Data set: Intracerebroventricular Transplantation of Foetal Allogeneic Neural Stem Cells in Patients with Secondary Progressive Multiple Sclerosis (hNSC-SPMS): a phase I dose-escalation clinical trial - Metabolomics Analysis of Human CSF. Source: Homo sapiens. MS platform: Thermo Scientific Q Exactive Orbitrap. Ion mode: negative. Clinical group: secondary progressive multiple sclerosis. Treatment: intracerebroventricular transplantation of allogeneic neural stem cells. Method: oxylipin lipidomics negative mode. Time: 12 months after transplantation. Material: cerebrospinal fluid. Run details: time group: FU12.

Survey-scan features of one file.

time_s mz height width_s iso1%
49 351.8614 3.0e5 5 -
49 328.9191 2.2e5 4 -
49 410.8564 1.3e5 4 -
49 182.9064 1.2e5 5 -
49 386.8777 1.2e5 5 -
49 154.9177 1.0e5 5 -
49 293.8770 8.3e4 4 -
49 297.9185 7.9e4 4 -
49 313.8893 6.1e4 4 -
49 236.8654 4.7e4 4 -
49 417.8072 4.5e4 3 -
49 257.8369 4.4e4 2 -
49 446.8336 4.1e4 3 -
49 390.8717 3.7e4 3 -
49 238.8914 3.0e4 3 -
49 353.8584 3.0e5 4 -
49 408.8595 1.5e5 4 -
49 277.9125 1.2e5 5 -
49 397.8222 1.1e5 4 -
49 317.8559 1.0e5 5 -
49 355.8553 9.6e4 5 -
49 274.1046 8.6e4 6 -
49 216.8552 7.5e4 1 -
49 292.8275 6.4e4 5 -
49 295.8737 5.8e4 3 -
49 228.9646 5.2e4 5 -
49 375.8404 4.9e4 3 -
49 412.8535 4.4e4 3 -
49 168.8489 4.0e4 2 -
49 171.0057 2.2e5 16 -
49 209.8334 1.9e5 4 -
49 395.8251 1.2e5 4 -
49 337.8668 1.2e5 5 -
49 251.8635 1.1e5 3 -
49 253.8606 1.0e5 4 -
49 388.8746 9.7e4 4 -
49 455.7812 9.2e4 5 -
49 184.9034 8.9e4 4 -
49 319.8786 8.6e4 4 -
49 339.8635 7.2e4 5 -
49 218.8524 7.2e4 2 -
49 375.8142 6.4e4 5 -
49 294.8244 6.3e4 5 -
49 234.8688 6.0e4 5 -
49 296.0380 6.0e4 5 -
49 282.9085 5.6e4 4 -
49 169.8333 5.2e4 5 -
49 191.8600 4.6e4 4 -
49 330.8013 4.5e4 3 -
49 187.8907 3.5e4 3 -
49 353.0595 2.9e4 2 -
50 161.8489 2.0e5 4 -
50 181.8382 1.7e5 5 -
50 275.9575 1.7e5 7 -
50 123.8767 8.2e4 7 -
50 212.8863 5.2e4 4 -
50 185.8937 4.7e4 3 -
50 419.8043 4.2e4 3 -
50 433.7726 3.6e4 3 -
50 255.8578 3.5e4 5 -
50 241.1807 2.7e4 3 -
50 233.9226 2.7e4 3 -
50 163.8459 2.0e5 4 -
50 141.8670 9.2e4 5 -
50 373.8175 7.6e4 5 -
50 359.8487 7.1e4 5 -
50 200.8859 3.0e4 2 -
50 409.8203 2.9e4 2 -
50 220.8138 2.7e4 3 -
50 431.7759 2.4e4 2 -
50 161.8748 6.7e4 4 -
50 143.8641 4.9e4 4 -
50 361.8458 4.8e4 5 -
50 286.8617 4.3e4 2 -
50 100.9979 3.8e4 2 -
50 288.8588 3.7e4 3 -
50 219.8626 3.3e4 3 -
50 623.9555 2.9e4 3 -
51 129.8661 1.6e5 6 -
51 159.8777 1.1e5 4 -
51 165.8429 7.0e4 5 -
51 128.8769 5.4e4 2 -
51 425.0815 4.6e4 4 -
51 198.8889 4.4e4 3 -
51 220.8710 3.9e4 2 -
51 218.8739 3.5e4 2 -
51 296.8906 3.0e4 2 -
51 228.9029 3.0e4 2 -
51 621.9583 2.9e4 2 -
51 482.1022 2.3e4 2 -
51 102.9555 7.4e4 3 -
51 126.8798 7.4e4 3 -
51 104.9525 3.6e4 2 -
51 587.9786 3.5e4 2 -
51 238.9317 3.3e4 2 -
51 189.8701 3.3e4 2 -
51 325.8876 2.9e4 2 -
51 148.9488 2.6e4 2 -
51 306.9191 2.5e4 2 -
51 307.9476 2.4e4 2 -
51 159.8592 6.9e4 4 -
51 199.8730 6.4e4 2 -
51 187.8730 5.4e4 2 -
51 221.8342 4.9e4 3 -
52 132.9663 9.4e4 2 -
52 223.9178 5.1e4 18 -
52 341.9295 5.0e4 2 -
52 146.9377 3.8e4 2 -
52 134.9633 3.7e4 2 -
52 223.8312 2.9e4 2 -
52 217.9518 9.7e4 3 -
53 151.0253 2.9e5 2 -
53 180.0661 2.5e5 2 -
53 103.9190 2.2e5 59 -
53 187.9773 2.1e5 2 -
53 161.9614 2.0e5 40 -
53 243.0624 1.9e5 2 -
53 119.0338 1.9e5 7 -
53 240.0493 1.8e5 1 -
53 232.9757 1.6e5 1 -
53 289.9736 1.5e5 2 -
53 457.9410 1.5e5 3 -
53 187.0218 1.4e5 3 -
53 133.0496 1.3e5 2 -
53 279.0395 1.3e5 1 -
53 160.0608 1.2e5 1 -
53 267.0739 1.2e5 1 -
53 205.0350 1.1e5 1 -
53 448.0217 1.0e5 1 -
53 435.9587 1.0e5 3 -
53 479.9228 9.5e4 4 -
53 201.9930 8.4e4 2 -
53 104.9268 8.3e4 48 -
53 143.9506 7.5e4 4 -
53 187.9906 6.7e4 1 -
53 341.9086 5.8e4 21 -
53 116.0342 5.7e4 7 -
53 134.0462 5.6e4 77 -
53 169.8987 5.2e4 3 -
53 363.8810 4.8e4 21 -
53 173.9619 4.5e4 2 -
53 405.0289 4.4e4 2 -
53 211.8937 3.5e4 3 -
53 129.0183 2.9e5 3 -
53 130.0863 2.8e5 2 -
53 173.0086 2.6e5 3 -
53 130.0499 2.5e5 1 -
53 325.0658 2.5e5 2 -
53 245.9834 2.5e5 2 -
53 218.1033 2.3e5 1 -
53 365.1358 2.2e5 1 -
53 202.0719 1.9e5 2 -
53 185.9934 1.8e5 2 -
53 203.0139 1.7e5 2 -
53 123.9010 1.7e5 36 -
53 276.0857 1.6e5 2 -
53 124.8901 1.5e5 12 -
53 134.8641 1.5e5 5 -
53 432.9849 1.4e5 1 -
53 466.9694 1.3e5 2 -
53 551.1487 1.3e5 2 -
53 430.0332 1.3e5 2 -
53 222.0302 1.3e5 3 -
53 269.9423 1.3e5 2 -
53 313.0525 1.2e5 1 -
53 258.9970 1.2e5 2 -
53 208.9830 1.1e5 3 -
53 242.0672 1.1e5 2 -
53 230.0129 1.1e5 2 -
53 171.9461 1.1e5 3 -
53 261.0416 1.1e5 2 -
53 243.9682 1.0e5 1 -
53 467.9589 1.0e5 2 -
53 257.0763 1.0e5 3 -
53 260.0778 1.0e5 2 -
53 213.0015 9.6e4 7 -
53 371.0111 9.2e4 2 -
53 347.9790 8.6e4 3 -
53 316.9559 8.5e4 2 -
53 271.9399 8.3e4 3 -
53 315.0967 7.9e4 1 -
53 303.0339 7.7e4 2 -
53 432.0302 7.6e4 1 -
53 381.0397 7.6e4 1 -
53 353.9502 7.6e4 3 -
53 155.9506 7.6e4 6 -
53 311.9556 7.6e4 3 -
53 173.0458 7.5e4 6 -
53 113.0345 7.4e4 24 -
53 325.0159 6.9e4 3 -
53 269.0882 6.7e4 1 -
53 144.0657 6.5e4 3 -
53 252.9800 6.4e4 2 -
53 235.9737 6.0e4 3 -
53 136.8622 5.9e4 8 -
53 263.0090 5.9e4 3 -
53 243.9316 5.8e4 8 -
53 142.0501 5.7e4 9 -
53 155.0454 5.3e4 11 -
53 258.9587 5.3e4 1 -
